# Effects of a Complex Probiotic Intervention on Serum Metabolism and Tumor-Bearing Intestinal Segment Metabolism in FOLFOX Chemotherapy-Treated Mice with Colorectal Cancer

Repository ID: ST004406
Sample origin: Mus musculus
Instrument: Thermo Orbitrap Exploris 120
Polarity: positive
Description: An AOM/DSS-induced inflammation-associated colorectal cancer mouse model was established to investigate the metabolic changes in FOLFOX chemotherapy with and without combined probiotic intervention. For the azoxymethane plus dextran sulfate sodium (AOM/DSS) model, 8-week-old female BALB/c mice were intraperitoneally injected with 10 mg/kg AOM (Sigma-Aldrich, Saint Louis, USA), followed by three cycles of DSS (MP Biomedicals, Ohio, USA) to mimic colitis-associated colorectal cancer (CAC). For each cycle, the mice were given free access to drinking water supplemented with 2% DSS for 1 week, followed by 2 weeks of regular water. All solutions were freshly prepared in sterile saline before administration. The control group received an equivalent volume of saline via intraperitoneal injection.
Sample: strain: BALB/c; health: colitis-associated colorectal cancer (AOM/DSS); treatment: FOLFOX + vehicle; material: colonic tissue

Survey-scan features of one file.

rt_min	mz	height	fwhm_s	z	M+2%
4.14	584.159	5.2e5	4	1	-
4.14	262.151	4.3e5	12	-	-
4.14	274.990	4.2e5	9	-	-
4.14	212.043	3.7e5	3	-	-
4.14	143.081	2.7e5	32	-	-
4.15	290.146	1.1e6	5	1	7
4.15	315.080	5.0e5	4	-	-
4.15	184.958	3.2e5	6	-	-
4.15	331.045	2.1e5	4	-	-
4.16	489.115	3.9e5	3	-	-
4.16	234.145	2.7e5	6	-	-
4.16	290.964	2.2e5	9	-	-
4.16	186.098	2.1e5	6	-	-
4.16	270.169	1.8e5	7	2	-
4.18	361.079	1.3e6	4	-	-
4.18	339.097	9.6e5	4	-	-
4.18	261.156	9.3e5	4	-	-
4.18	174.135	5.4e5	8	-	-
4.18	159.168	5.0e5	23	-	-
4.18	377.053	3.6e5	4	-	-
4.18	383.061	2.1e5	3	-	-
4.19	303.177	1.5e6	4	1	-
4.19	247.094	1.2e6	6	1	-
4.19	204.086	5.5e5	5	-	-
4.19	345.071	4.5e5	6	-	-
4.19	343.234	2.8e5	7	-	-
4.19	186.076	1.7e5	5	-	-
4.20	356.076	8.1e5	3	-	-
4.20	374.215	3.2e5	9	-	-
4.20	378.058	2.9e5	4	-	-
4.20	156.085	2.2e5	24	-	-
4.20	415.207	1.7e5	4	2	-
4.21	346.028	2.4e5	7	-	-
4.21	343.209	2.4e5	11	-	-
4.21	349.054	2.0e5	6	-	-
4.22	324.046	9.5e5	7	1	-
4.22	308.102	9.0e5	4	-	-
4.22	275.171	3.6e5	4	-	-
4.22	340.019	2.6e5	7	-	-
4.22	134.966	2.2e5	23	-	-
4.22	262.140	2.0e5	8	-	-
4.22	375.199	2.0e5	3	-	-
4.24	284.053	1.3e6	5	1	-
4.24	302.063	5.1e5	5	-	-
4.25	140.093	1.1e6	10	1	-
4.26	122.081	1.0e6	50	-	-
4.26	89.107	7.4e5	23	-	-
4.26	289.162	4.5e5	4	-	-
4.26	263.087	4.3e5	4	-	-
4.26	374.156	3.9e5	3	-	-
4.26	245.077	1.9e5	3	-	-
4.26	537.223	1.6e5	4	-	-
4.27	299.085	1.1e6	3	-	-
4.27	272.172	9.8e5	5	1	-
4.27	484.117	4.3e5	3	-	-
4.27	315.059	3.9e5	3	-	-
4.27	314.121	3.1e5	7	-	-
4.27	191.139	3.0e5	45	-	-
4.27	249.072	2.6e5	4	-	-
4.27	321.067	2.4e5	3	-	-
4.29	246.181	2.2e5	9	-	-
4.30	276.155	9.1e5	4	1	-
4.30	428.037	5.1e5	7	1	-
4.30	340.081	1.7e5	4	-	-
4.30	360.140	1.7e5	5	-	-
4.31	200.953	7.3e5	4	-	-
4.31	216.927	3.4e5	4	-	-
4.31	324.059	2.4e5	6	-	-
4.31	156.070	1.7e5	14	-	-
4.32	266.160	9.4e5	5	1	-
4.33	431.236	1.7e6	5	1	-
4.33	574.808	6.3e5	4	2	-
4.33	313.029	2.9e5	6	-	-
4.33	219.005	2.6e5	5	-	-
4.33	204.134	2.4e5	9	-	-
4.33	273.037	1.8e5	6	-	-
4.35	539.290	1.8e5	4	2	-
4.35	156.083	1.7e5	25	-	-
4.36	157.080	1.6e6	26	-	-
4.36	313.112	3.3e5	4	-	-
4.36	289.125	2.8e5	24	-	-
4.36	156.068	2.2e5	16	-	-
4.37	329.193	7.8e5	7	1	-
4.37	158.092	2.4e5	24	-	-
4.37	223.082	2.4e5	8	-	-
4.37	261.156	1.8e5	5	-	-
4.38	120.081	2.2e5	47	-	-
4.39	180.904	1.7e5	19	-	-
4.40	449.077	6.8e5	6	1	-
4.40	690.597	4.4e5	3	2	-
4.40	690.347	3.2e5	3	2	-
4.40	465.051	2.0e5	6	-	-
4.42	399.144	1.0e6	5	1	-
4.42	305.001	8.8e5	9	1	-
4.42	88.076	6.8e5	6	-	-
4.42	320.975	6.4e5	8	-	-
4.42	276.155	6.1e5	5	-	-
4.42	205.118	2.3e5	8	-	-
4.42	424.961	1.7e5	4	-	-
4.43	261.037	7.5e5	9	1	-
4.43	243.026	7.2e5	9	-	-
4.43	278.063	6.2e5	5	-	-
4.43	298.993	5.5e5	5	-	-
4.43	225.016	5.3e5	5	-	-
4.43	521.067	4.2e5	4	-	-
4.43	543.049	4.0e5	3	-	-
4.43	207.005	2.5e5	5	-	-
4.43	127.039	2.1e5	4	-	-
4.43	565.031	2.0e5	4	-	-
4.43	170.058	2.0e5	9	-	-
4.44	402.979	4.2e5	4	-	-
4.44	315.080	3.5e5	7	-	-
4.44	419.225	2.5e5	4	-	-
4.44	418.952	1.7e5	4	-	-
4.46	235.071	8.9e5	5	1	-
4.46	584.133	3.8e5	2	-	-
4.48	249.108	1.7e5	46	-	-
4.49	402.056	5.9e5	7	1	-
4.49	208.118	3.4e5	46	-	-
4.49	543.969	2.9e5	3	3	-
4.49	144.102	2.0e5	3	-	-
4.49	255.131	2.0e5	3	-	-
4.50	185.990	3.4e5	9	-	-
4.50	424.038	2.9e5	6	-	-
4.50	201.964	2.6e5	8	-	-
4.50	389.132	1.9e5	6	-	-
4.51	305.027	7.9e5	6	-	-
4.51	302.164	6.3e5	3	2	-
4.51	338.076	6.3e5	4	-	-
4.51	283.967	3.3e5	9	-	-
4.51	220.003	2.4e5	8	-	-
4.51	327.009	1.7e5	6	-	-
4.52	283.045	1.4e6	6	1	-
4.52	164.008	1.4e6	7	-	-
4.52	424.064	2.8e5	5	-	-
4.52	304.161	2.5e5	6	-	-
4.53	605.310	6.8e5	3	2	-
4.53	179.982	3.3e5	7	-	-
4.53	401.918	2.4e5	10	-	-
4.53	379.936	1.8e5	11	-	-
4.53	299.941	1.7e5	8	-	-
4.55	1019.120	3.2e5	3	-	-
4.55	1019.263	3.2e5	5	-	-
4.55	299.970	2.5e5	9	-	-
4.55	150.058	2.3e5	58	-	-
4.55	1018.976	2.3e5	4	-	-
4.55	1018.833	2.0e5	3	-	-
4.55	1019.404	2.0e5	5	-	-
4.56	247.094	2.0e6	16	1	-
4.56	350.066	1.6e6	7	1	-
4.56	226.084	2.1e5	24	-	-
4.56	556.137	2.0e5	6	-	-
4.56	392.114	2.0e5	8	-	-
4.57	293.098	1.1e6	20	1	-
4.57	235.092	1.0e6	46	-	-
4.57	635.141	5.3e5	4	1	-
4.57	307.083	1.9e5	5	-	-
4.57	754.178	1.8e5	3	-	-
4.58	601.335	3.1e5	7	1	-
4.58	681.382	2.9e5	3	-	-
4.58	174.112	1.8e5	10	-	-
4.59	463.588	8.2e5	3	3	-
4.59	694.715	5.8e5	3	3	-
4.59	703.339	3.2e5	3	-	-
4.59	368.077	3.0e5	9	-	-
4.59	415.135	2.7e5	6	-	-
4.60	185.071	1.5e6	3	-	-
4.60	893.792	9.9e5	3	-	-
4.60	894.127	7.6e5	2	-	-
4.60	325.092	3.2e5	7	-	-
4.60	234.087	1.9e5	3	-	-
4.61	754.660	7.8e5	3	-	-
4.61	184.053	5.5e5	5	-	-
4.61	184.138	4.9e5	8	-	-
4.61	347.074	4.8e5	7	-	-
4.61	1045.532	3.9e5	4	2	-
4.61	1114.319	3.1e5	7	-	-
4.61	414.884	2.5e5	17	-	-
4.61	208.652	2.3e5	21	-	-
4.61	430.862	2.1e5	14	-	-
4.61	1114.603	1.9e5	7	-	-
4.61	455.155	1.8e5	5	-	-
4.62	619.005	8.7e5	3	-	-
4.62	1114.749	3.2e5	3	-	-
4.62	352.064	2.9e5	11	-	-
4.62	1010.515	2.9e5	4	-	-
4.62	341.028	1.8e5	11	-	-
4.63	342.016	9.8e5	7	-	-
4.63	887.456	5.2e5	3	3	-
4.63	955.818	3.9e5	3	-	-
4.63	366.053	3.8e5	7	-	-
4.63	341.988	3.6e5	9	-	-
4.63	1114.175	3.3e5	6	-	-
4.63	1117.037	2.6e5	3	-	-
4.63	1114.031	2.0e5	7	-	-
4.65	286.087	1.5e6	9	1	-
4.65	222.029	1.4e6	9	-	-
4.65	304.032	6.4e5	8	-	-
4.65	125.000	5.5e5	7	-	-
4.65	98.985	3.8e5	7	-	-
4.65	1114.461	3.5e5	4	-	-
4.65	389.121	3.3e5	5	-	-
4.65	1114.889	2.5e5	5	-	-
4.65	304.098	2.5e5	8	-	-
4.65	618.354	2.2e5	3	-	-
4.65	1066.374	2.1e5	5	-	-
4.65	1066.574	1.9e5	6	-	-
4.65	412.248	1.8e5	13	2	-
4.65	334.054	1.7e5	11	-	-
4.66	340.028	1.3e6	11	-	-
4.66	939.924	8.3e5	3	-	-
4.66	326.014	6.4e5	10	-	-
4.66	1096.411	6.4e5	2	-	-
4.66	487.098	4.9e5	5	-	-
4.66	363.999	4.4e5	10	-	-
4.66	940.210	4.2e5	4	-	-
4.66	939.637	4.1e5	3	-	-
4.66	939.494	3.3e5	3	1	-
4.66	822.434	3.2e5	4	-	-
4.66	556.820	2.7e5	13	-	-
4.66	1095.909	2.5e5	3	3	-
4.66	275.934	2.5e5	44	-	-
4.66	822.685	2.2e5	3	-	-
4.66	992.798	2.0e5	7	-	-
4.66	305.520	1.7e5	34	-	-
4.66	243.074	1.7e5	9	-	-
4.67	939.781	6.9e5	3	-	-
4.67	940.066	4.8e5	5	-	-
4.67	582.805	4.4e5	3	-	-
4.67	822.310	3.7e5	3	-	-
4.67	499.973	2.4e5	9	-	-
4.67	1066.176	2.0e5	7	-	-
4.67	421.983	1.8e5	9	-	-
4.68	345.078	5.7e5	6	-	-
4.68	443.965	3.3e5	9	-	-
4.68	243.151	3.2e5	39	-	-
4.68	521.970	2.8e5	8	-	-
4.69	423.991	2.0e5	9	-	-
4.69	474.754	1.6e5	3	-	-
4.70	375.224	1.2e6	3	-	-
4.70	203.007	2.3e5	51	-	-
4.70	218.984	2.2e5	52	-	-
4.70	557.322	1.7e5	12	-	-
4.71	437.261	1.2e6	3	2	-
4.71	357.934	2.4e5	22	-	-
4.71	760.553	1.9e5	3	2	-
4.72	478.769	4.8e5	5	2	-
4.72	760.803	3.0e5	5	-	-
4.72	760.679	2.7e5	4	-	-
4.72	309.165	2.3e5	24	-	-
4.72	869.484	2.1e5	3	-	-
4.72	204.147	2.1e5	23	-	-
4.72	676.271	1.9e5	3	-	-
4.73	184.084	1.1e6	3	-	-
4.73	288.253	3.0e5	51	-	-
4.73	332.687	2.9e5	3	-	-
4.73	760.928	2.3e5	4	-	-
4.73	396.832	1.8e5	17	-	-
4.73	259.957	1.8e5	44	-	-
4.75	262.907	4.1e5	38	-	-
4.75	380.858	2.8e5	13	-	-
4.76	627.201	4.0e5	2	-	-
4.77	300.682	2.9e5	3	-	-
4.78	480.778	1.8e5	3	-	-
4.80	222.001	2.1e5	48	-	-
4.80	295.078	1.8e5	7	-	-
4.81	328.695	9.2e5	4	2	-
4.81	197.101	4.0e5	11	-	-
4.81	278.881	3.5e5	37	-	-
4.82	70.065	1.6e5	32	-	-
4.84	205.154	3.5e5	17	-	-
4.84	176.103	2.2e5	31	-	-
4.85	189.134	1.8e6	18	1	13
4.85	158.092	1.7e6	15	1	-
4.85	176.116	1.1e6	14	-	-
4.86	115.086	7.0e5	20	1	-
4.86	169.094	4.5e5	11	-	-
4.86	305.186	3.3e5	35	-	-
4.86	561.285	1.8e5	4	2	-
4.86	387.031	1.7e5	13	-	-
4.87	130.086	2.1e6	12	1	-
4.87	301.152	1.1e6	3	1	-
4.87	364.203	6.6e5	3	2	-
4.87	152.070	5.0e5	99	-	-
4.87	289.053	1.7e5	12	-	-
4.88	325.160	1.3e6	6	1	-
4.88	110.071	9.4e5	31	1	-
4.88	84.081	7.7e5	13	-	-
4.88	347.142	2.4e5	7	-	-
4.88	252.163	2.3e5	7	2	-
4.88	99.055	1.7e5	40	-	-
4.89	139.050	2.3e5	35	-	-
4.90	149.023	1.8e5	95	-	-
4.91	185.115	2.7e5	8	-	-
4.93	106.086	3.3e5	43	-	-
4.93	514.292	2.1e5	4	2	-
4.94	916.388	2.5e5	6	-	-
4.94	491.762	2.3e5	3	-	-
4.95	916.722	1.9e5	5	-	-
4.96	72.081	7.5e5	50	-	-
4.96	385.717	4.3e5	3	2	-
4.96	916.277	2.1e5	5	3	-
4.96	1030.935	1.7e5	6	-	-
4.97	144.102	3.5e5	4	-	-
4.97	260.148	2.0e5	3	-	-
4.97	714.559	1.9e5	4	-	-
4.97	157.074	1.8e5	29	-	-
4.98	769.151	8.4e5	3	-	-
4.98	769.242	7.7e5	3	-	-
4.98	769.334	6.7e5	3	-	-
4.98	769.060	5.6e5	4	-	-
4.98	845.966	4.8e5	3	-	-
4.98	768.969	4.5e5	4	-	-
4.98	705.223	4.1e5	4	-	-
4.98	845.865	4.0e5	5	2	-
4.98	705.056	4.0e5	3	3	-
4.98	769.424	3.9e5	5	-	-
4.98	769.516	3.0e5	4	-	-
4.98	704.973	3.0e5	3	3	-
4.98	273.653	2.3e5	4	-	-
4.98	939.628	2.0e5	3	3	-
4.98	768.876	1.6e5	5	-	-
4.99	705.139	5.6e5	3	-	-
4.99	846.166	5.1e5	4	-	-
4.99	846.066	5.0e5	4	-	-
4.99	845.766	3.3e5	3	2	-
4.99	939.850	3.0e5	4	-	-
4.99	939.738	2.3e5	3	3	-
4.99	705.473	2.2e5	3	-	-
4.99	769.606	2.0e5	3	-	-
4.99	940.183	1.9e5	4	-	-
5.02	193.131	4.5e5	5	2	-
5.03	175.143	1.2e6	8	1	-
5.03	214.647	3.6e5	4	-	-
5.03	298.187	3.5e5	19	-	-
5.03	226.180	3.4e5	78	-	-
5.05	208.155	3.3e5	12	-	-
5.05	179.128	2.2e5	6	-	-
5.05	212.164	1.7e5	68	-	-
5.07	243.157	5.9e5	4	2	-
5.11	369.249	2.0e6	6	1	-
5.11	185.128	1.7e5	8	-	-
5.12	151.061	3.3e5	103	-	-
5.12	251.166	2.9e5	6	2	-
5.12	244.190	1.9e5	33	-	-
5.13	74.060	4.2e5	39	-	-
5.14	104.070	5.9e5	39	-	-
5.14	279.677	2.1e5	6	-	-
5.14	146.081	1.8e5	40	-	-
5.14	92.070	1.6e5	35	-	-
5.16	151.625	2.6e6	6	2	-
5.16	228.196	5.0e5	37	1	-
5.16	300.891	3.1e5	20	-	-
5.16	126.055	2.3e5	49	-	-
5.16	290.269	1.8e5	77	-	-
5.17	122.081	1.1e6	43	1	-
5.17	165.102	2.6e5	97	-	-
5.17	123.055	2.5e5	38	-	-
5.17	316.865	2.1e5	22	-	-
5.18	179.118	4.1e5	107	1	-
5.19	616.177	9.3e5	10	1	9
5.22	219.174	2.1e5	10	-	-
5.23	97.076	1.5e6	39	-	-
5.23	144.982	1.3e6	54	-	-
5.23	142.948	7.3e5	39	-	-
5.23	158.922	4.6e5	40	-	-
5.23	120.081	4.6e5	24	1	-
5.23	164.930	3.4e5	30	-	-
5.24	180.904	3.0e5	27	-	-
5.24	137.107	2.7e5	29	-	-
5.24	165.138	2.5e5	18	-	-
5.24	236.899	2.5e5	17	-	-
5.24	191.154	1.9e5	16	-	-
5.25	147.113	1.7e6	9	-	-
5.25	220.925	4.3e5	17	-	-
5.26	146.980	6.4e5	55	1	-
5.26	89.107	5.3e5	44	-	-
5.26	177.138	2.5e5	22	1	-
5.28	114.066	2.6e6	8	-	-
5.28	151.123	2.0e5	28	-	-
5.36	146.165	4.4e5	21	-	-
5.42	322.910	1.8e5	27	-	-
5.43	130.159	9.8e5	14	1	-
5.45	260.212	2.0e5	17	1	-
5.50	338.884	1.9e5	28	1	-
5.50	246.196	1.6e5	22	-	-
5.62	74.096	1.7e6	16	-	-
